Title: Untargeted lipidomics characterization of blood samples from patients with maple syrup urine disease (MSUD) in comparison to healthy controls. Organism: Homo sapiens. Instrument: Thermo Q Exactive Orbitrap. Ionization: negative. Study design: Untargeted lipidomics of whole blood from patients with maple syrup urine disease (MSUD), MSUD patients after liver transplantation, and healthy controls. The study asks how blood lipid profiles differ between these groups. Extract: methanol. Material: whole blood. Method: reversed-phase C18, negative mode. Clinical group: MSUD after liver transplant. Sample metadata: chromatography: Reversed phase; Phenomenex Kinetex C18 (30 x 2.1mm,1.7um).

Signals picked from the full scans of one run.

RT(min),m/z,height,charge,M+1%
1.97,602.294,4.6e4,-,-
1.97,762.420,2.8e4,-,-
1.97,536.299,2.4e4,-,-
1.97,732.446,2.0e4,-,-
1.97,632.321,1.7e4,-,-
1.97,664.383,1.7e4,-,-
1.97,760.405,1.6e4,-,-
1.97,332.174,1.5e4,-,-
1.97,307.265,1.4e4,-,-
1.97,167.107,1.2e4,-,-
1.97,271.119,1.2e4,-,-
1.98,480.273,8.7e4,-,-
1.98,283.228,7.2e4,-,-
1.98,429.286,6.7e4,1,25
1.98,525.380,6.5e4,-,-
1.98,285.244,4.9e4,-,-
1.98,652.347,4.5e4,-,-
1.98,662.368,2.1e4,-,-
1.98,539.346,1.7e4,-,-
1.98,906.568,1.5e4,-,-
1.98,162.048,1.4e4,-,-
1.99,494.289,8.8e4,1,23
1.99,307.195,7.9e4,-,-
1.99,517.390,6.0e4,1,37
1.99,678.363,3.5e4,-,-
1.99,507.369,2.6e4,-,-
1.99,588.276,2.6e4,2,72
1.99,325.275,1.5e5,1,18
1.99,478.295,1.2e5,1,31
1.99,535.400,3.6e4,-,-
1.99,408.252,2.8e4,-,-
1.99,583.373,2.5e4,-,-
1.99,544.266,2.1e4,-,-
1.99,438.331,1.9e4,-,-
2.00,415.264,2.6e5,1,22
2.00,358.242,1.2e5,1,25
2.00,594.342,9.3e4,-,-
2.00,550.315,7.3e4,-,-
2.00,421.203,6.5e4,1,29
2.00,466.294,3.7e4,-,-
2.00,646.336,3.6e4,-,-
2.00,602.795,3.3e4,-,-
2.00,369.301,2.7e4,-,-
2.00,347.226,1.9e4,-,-
2.00,227.015,1.4e4,-,-
2.01,381.232,1.1e5,1,19
2.01,136.057,6.4e4,-,-
2.01,323.259,6.0e4,-,-
2.01,528.309,5.3e4,-,-
2.01,613.033,4.9e4,-,-
2.01,575.360,4.0e4,-,-
2.01,588.331,3.6e4,-,-
2.01,305.023,3.6e4,-,-
2.01,911.445,3.4e4,-,-
2.01,202.029,3.1e4,-,-
2.01,620.322,3.0e4,-,-
2.01,632.357,2.8e4,-,-
2.01,1107.598,2.8e4,1,56
2.01,1149.607,2.2e4,1,97
2.01,424.177,2.2e4,-,-
2.01,373.045,2.0e4,-,-
2.01,213.113,1.7e4,-,-
2.01,467.338,1.4e4,-,-
2.02,650.404,2.7e5,1,31
2.02,589.285,2.0e5,2,78
2.02,564.331,1.6e5,1,32
2.02,660.351,1.1e5,1,35
2.02,593.287,8.4e4,2,48
2.02,606.286,4.0e4,2,41
2.02,697.357,3.9e4,-,-
2.02,672.352,3.8e4,-,-
2.02,690.363,3.7e4,-,-
2.02,626.796,3.4e4,2,75
2.02,580.327,3.3e4,-,-
2.02,166.039,3.3e4,-,-
2.02,572.336,3.2e4,-,-
2.02,601.786,1.8e4,-,-
2.02,211.097,1.6e4,-,-
2.03,165.040,2.5e5,-,-
2.03,666.363,2.2e5,1,38
2.03,149.008,1.3e5,-,-
2.03,438.263,1.2e5,-,-
2.03,510.283,9.5e4,-,-
2.03,925.462,7.7e4,-,-
2.03,594.295,7.5e4,2,69
2.03,509.289,7.0e4,-,-
2.03,425.258,6.2e4,-,-
2.03,509.385,6.1e4,1,32
2.03,506.288,4.2e4,-,-
2.03,1151.621,2.6e4,-,-
2.03,635.800,1.7e4,-,-
2.03,804.502,1.7e4,-,-
2.03,416.310,1.7e4,-,-
2.03,464.346,1.5e4,-,-
2.03,477.358,1.4e4,-,-
2.04,618.798,1.4e5,2,66
2.04,414.302,9.8e4,-,-
2.04,598.290,9.5e4,2,60
2.04,313.239,8.3e4,-,-
2.04,603.301,7.8e4,2,51
